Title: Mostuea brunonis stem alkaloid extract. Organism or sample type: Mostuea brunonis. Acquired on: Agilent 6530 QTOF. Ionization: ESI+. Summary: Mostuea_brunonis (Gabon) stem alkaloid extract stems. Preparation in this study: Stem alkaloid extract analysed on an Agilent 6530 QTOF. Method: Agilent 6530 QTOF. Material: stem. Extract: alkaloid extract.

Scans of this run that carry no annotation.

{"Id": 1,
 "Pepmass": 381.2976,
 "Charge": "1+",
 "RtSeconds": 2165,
 "masses": [115.0310,174.1693,183.1876,200.1142,213.8643,221.1086,237.8168,249.0508,251.1122,251.1959,251.2382,259.7314,261.0478,273.1609,289.3023,313.7133,313.7455,314.8420,334.1913,339.3701,375.9967,376.6674],
 "heights": [60,97,413,73,97,185,64,129,999,81,99,138,396,277,58,76,94,145,61,66,80,72]}

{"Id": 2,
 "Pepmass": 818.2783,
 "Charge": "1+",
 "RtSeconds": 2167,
 "masses": [105.0671,130.0573,138.0879,185.1277,207.0244,247.9963,248.0559,252.9680,270.7707,273.0876,281.0453,323.0954,417.3199,424.9581,425.0111,481.7890,518.7410,550.2049,575.5051,618.4164,713.7545,770.3090],
 "heights": [757,114,443,173,398,999,259,632,98,144,205,135,105,394,159,166,250,240,98,171,121,309]}

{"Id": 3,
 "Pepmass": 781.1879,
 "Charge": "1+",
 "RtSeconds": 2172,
 "masses": [166.0834,166.1278,201.1892,201.2227,226.9485,235.8301,262.0895,262.1389,275.1563,285.1107,294.1618,294.1909,309.0267,328.9476,330.2103,425.3102,631.9694,644.8484,667.9671,699.6000,745.9688,747.4538],
 "heights": [490,201,380,205,617,445,999,192,290,334,293,290,355,348,411,413,245,366,483,365,434,251]}

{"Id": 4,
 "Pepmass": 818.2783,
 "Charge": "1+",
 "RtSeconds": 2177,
 "masses": [108.0942,255.2992,315.1926,337.7375,440.9165,453.0748,453.1360,454.4615,464.0298,477.9251,478.0247,481.2892,481.9101,513.8492,563.7485,583.6006,616.8091,625.3487,730.1153,734.3652,778.6431,791.3822],
 "heights": [207,402,911,293,264,323,236,380,271,999,269,271,215,488,241,413,293,313,301,227,554,302]}

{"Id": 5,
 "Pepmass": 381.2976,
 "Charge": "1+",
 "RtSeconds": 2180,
 "masses": [117.8594,130.0650,130.1599,143.0668,149.0383,154.0801,184.0599,209.0836,209.2631,215.0897,215.1306,216.1880,236.1582,239.0739,241.1352,279.7145,294.1311,295.2391,314.0016,315.0552,360.1997,372.2101],
 "heights": [148,762,91,99,999,267,621,666,100,301,91,89,173,96,276,160,199,91,89,112,90,397]}

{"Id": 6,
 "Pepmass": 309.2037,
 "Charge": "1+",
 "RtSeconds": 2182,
 "masses": [124.0658,128.0412,131.0818,155.1601,167.0765,167.2181,171.9559,180.0385,204.2482,210.8667,240.8658,300.3433],
 "heights": [69,76,999,69,177,78,188,102,156,72,70,88]}

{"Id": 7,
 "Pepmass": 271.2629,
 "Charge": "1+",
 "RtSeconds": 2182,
 "masses": [129.0560,173.1077,224.1316,243.2235,255.0770,255.1016],
 "heights": [174,999,587,172,314,275]}

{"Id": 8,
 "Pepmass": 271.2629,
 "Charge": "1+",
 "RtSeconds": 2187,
 "masses": [107.0701,115.9859,127.0559,130.0614,135.0176,150.1700,150.1904,180.0734,184.0148,187.0344,248.0366],
 "heights": [999,75,57,644,579,131,139,118,131,436,54]}

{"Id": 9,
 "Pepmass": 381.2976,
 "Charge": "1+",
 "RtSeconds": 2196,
 "masses": [113.8420,119.0857,119.1213,181.0684,186.9455,188.1899,190.2191,207.2202,254.2684,286.9320,345.2365,350.3924,354.4261],
 "heights": [66,485,166,999,195,89,66,290,61,66,340,90,100]}

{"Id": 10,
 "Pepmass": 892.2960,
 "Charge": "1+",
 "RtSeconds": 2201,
 "masses": [165.1164,200.0110,249.1113,268.9324,287.9401,335.4121,354.0591,356.1495,356.9169,382.9423,385.3274,402.3220,413.3547,417.2138,423.8845,459.0059,565.8621,583.5530,745.4310,748.6060,827.2014,883.1213],
 "heights": [450,999,933,149,221,130,130,124,203,142,130,262,287,140,332,408,255,120,131,314,130,229]}

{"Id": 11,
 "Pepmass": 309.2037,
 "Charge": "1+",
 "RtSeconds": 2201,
 "masses": [107.0447,159.0744,168.0732,204.0702,221.1052,225.8242,233.7638,254.7505,269.1357,280.0735,280.1147,287.9794],
 "heights": [85,45,555,47,295,53,135,109,999,55,86,48]}

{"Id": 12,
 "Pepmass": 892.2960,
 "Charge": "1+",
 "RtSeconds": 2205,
 "masses": [118.9586,147.0537,158.9607,177.8920,207.0317,213.0789,225.0539,244.8695,276.9589,287.0181,324.1909,420.8551,446.9874,497.4442,521.9252,618.9821,708.7091,804.4514,823.4258,826.4553,852.3315,881.1779],
 "heights": [132,256,377,135,205,241,126,129,177,123,999,229,175,402,223,120,251,155,153,233,98,135]}

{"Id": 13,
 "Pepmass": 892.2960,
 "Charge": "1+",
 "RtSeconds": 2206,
 "masses": [122.0979,130.9902,156.9662,158.9197,183.0090,207.0311,252.9675,252.9984,313.9781,314.9804,320.9595,321.0089,341.0227,344.9119,386.9977,389.1025,392.9553,472.8689,473.7478,508.8036,543.8703,603.8112],
 "heights": [429,639,206,229,271,555,481,184,341,353,469,226,999,241,237,228,339,241,155,153,228,191]}

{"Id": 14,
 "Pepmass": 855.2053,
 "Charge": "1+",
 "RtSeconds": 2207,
 "masses": [122.0969,158.9585,266.1695,323.1207,332.7039,369.0789,383.9705,427.2861,437.3384,447.3117,449.0011,449.0573,450.8914,460.8379,489.2508,543.8815,618.0555,659.5826,695.0012,721.2874,722.7681,840.1353],
 "heights": [698,557,470,999,451,490,652,289,360,641,290,313,535,345,367,347,567,286,351,829,693,284]}

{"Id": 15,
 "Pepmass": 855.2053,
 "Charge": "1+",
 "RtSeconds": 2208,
 "masses": [102.8543,147.1270,161.1450,267.0204,361.8341,365.4111,382.9969,412.8886,412.9827,455.8897,515.6835,525.9240,540.5085,540.7833,560.8960,603.3718,686.3085,707.3300,741.2126,746.8817,792.2576,794.7686],
 "heights": [93,117,107,503,93,99,186,999,88,161,156,587,178,194,313,165,155,145,176,157,78,114]}

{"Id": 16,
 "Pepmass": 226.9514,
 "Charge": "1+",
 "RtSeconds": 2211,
 "masses": [102.9332,105.0651,105.0880,184.1131,217.1553],
 "heights": [111,999,236,324,54]}

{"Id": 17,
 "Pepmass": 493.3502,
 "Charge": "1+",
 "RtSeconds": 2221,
 "masses": [129.0777,141.0470,160.1374,246.7743,338.3836,380.7604,395.1548,395.3448,415.2461,421.8381,421.8867,433.9266,441.7517,468.2987,471.1461],
 "heights": [144,58,54,54,44,52,999,62,218,178,139,44,44,52,59]}

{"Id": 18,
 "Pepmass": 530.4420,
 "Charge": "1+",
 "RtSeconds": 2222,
 "masses": [109.9231,116.0573,172.1300,175.0377,216.2045,257.8697,260.1324,261.1370,348.3993,353.8412,361.4363,399.3077,403.2223,445.1128,446.4613,477.5339,487.3806,493.1070,495.4785],
 "heights": [91,999,50,50,61,51,51,61,61,51,50,71,60,51,53,71,50,53,434]}

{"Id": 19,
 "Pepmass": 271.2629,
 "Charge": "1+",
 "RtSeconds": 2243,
 "masses": [101.0289,102.0930,102.9340,109.0664,110.0629,115.0488,115.0820,115.8808,126.0636,147.8831,163.8201,164.7953,166.0094,217.9627,234.8936,254.9517,255.0188,255.1769],
 "heights": [289,999,183,425,199,410,116,118,150,215,664,252,100,152,83,136,83,521]}

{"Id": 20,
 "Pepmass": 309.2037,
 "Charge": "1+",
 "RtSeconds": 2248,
 "masses": [105.0704,169.0597,176.8644,197.8605,200.8709,212.1398,229.8941,238.2876,297.8741,303.1533],
 "heights": [999,50,35,76,179,35,48,34,90,76]}

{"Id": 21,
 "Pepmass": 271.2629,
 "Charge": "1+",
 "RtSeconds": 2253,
 "masses": [138.1523,140.0480,140.1115,155.0879,162.0828,188.1432,212.9175,212.9886,243.3056,254.0754,259.9652],
 "heights": [60,999,75,66,47,67,68,47,144,182,47]}

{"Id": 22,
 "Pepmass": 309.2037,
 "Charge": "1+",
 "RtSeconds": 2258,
 "masses": [125.0653,130.0656,130.1568,177.0764,197.1175,246.1614,255.0947,255.1470,306.1306],
 "heights": [87,999,90,142,130,56,212,89,69]}

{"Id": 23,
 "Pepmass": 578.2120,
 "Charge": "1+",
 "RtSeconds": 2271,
 "masses": [104.9910,105.0294,132.0727,165.9869,175.0687,177.8484,190.9731,233.2404,259.8539,272.9754,337.9969,398.1393,398.2020,434.8522,444.3289,487.8530,487.9001,497.6623,515.2559,550.6490,567.6693,574.6771],
 "heights": [818,231,281,464,263,192,830,281,298,376,183,999,282,653,216,345,224,224,505,192,186,205]}

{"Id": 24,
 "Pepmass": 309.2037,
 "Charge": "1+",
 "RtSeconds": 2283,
 "masses": [110.0446,171.0818,171.8357,218.1055,224.1132,228.0120,241.1250,264.8293,264.8967,265.0255,298.3173],
 "heights": [54,163,96,480,53,54,64,999,118,53,53]}

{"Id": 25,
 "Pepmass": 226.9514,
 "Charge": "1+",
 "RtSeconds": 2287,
 "masses": [123.0084,128.0576,128.1612,136.8245,140.0546,171.0208,183.0413],
 "heights": [56,999,102,76,277,422,63]}

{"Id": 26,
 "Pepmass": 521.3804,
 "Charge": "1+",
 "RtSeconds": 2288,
 "masses": [135.8536,144.0890,145.0955,145.1352,183.1184,193.9249,226.9077,232.0842,283.7611,315.1127,315.1711,340.4110,368.9996,369.6531,407.1884,428.1246,428.4230,428.4669,428.5179,432.7567,473.1364,486.1722],
 "heights": [57,125,999,161,67,48,47,57,108,61,59,49,134,87,58,58,96,58,49,62,48,47]}

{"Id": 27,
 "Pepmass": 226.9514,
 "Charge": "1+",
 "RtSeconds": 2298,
 "masses": [122.9710,129.0431,139.1273,148.9335,218.0481],
 "heights": [144,999,106,121,162]}

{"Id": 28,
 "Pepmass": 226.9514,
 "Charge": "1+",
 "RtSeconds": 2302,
 "masses": [109.1410,115.0549,154.9118,157.8699,159.9037,192.9711,206.0406,208.0056],
 "heights": [81,999,223,75,75,66,66,66]}

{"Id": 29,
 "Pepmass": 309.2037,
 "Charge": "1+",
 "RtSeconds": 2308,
 "masses": [105.8600,146.0991,180.0773,228.0522,298.2179],
 "heights": [154,720,999,475,186]}

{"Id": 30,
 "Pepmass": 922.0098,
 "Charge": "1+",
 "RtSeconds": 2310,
 "masses": [101.1084,154.0552,170.9587,170.9904,176.9376,194.1030,205.0051,208.9149,210.9214,211.9919,219.9523,298.8702,322.9156,385.1613,398.8542,432.9492,485.7430,493.4839,501.1967,569.4216,750.8576,786.9043],
 "heights": [170,124,397,144,109,327,331,246,410,438,141,135,444,999,351,152,145,210,130,131,333,196]}
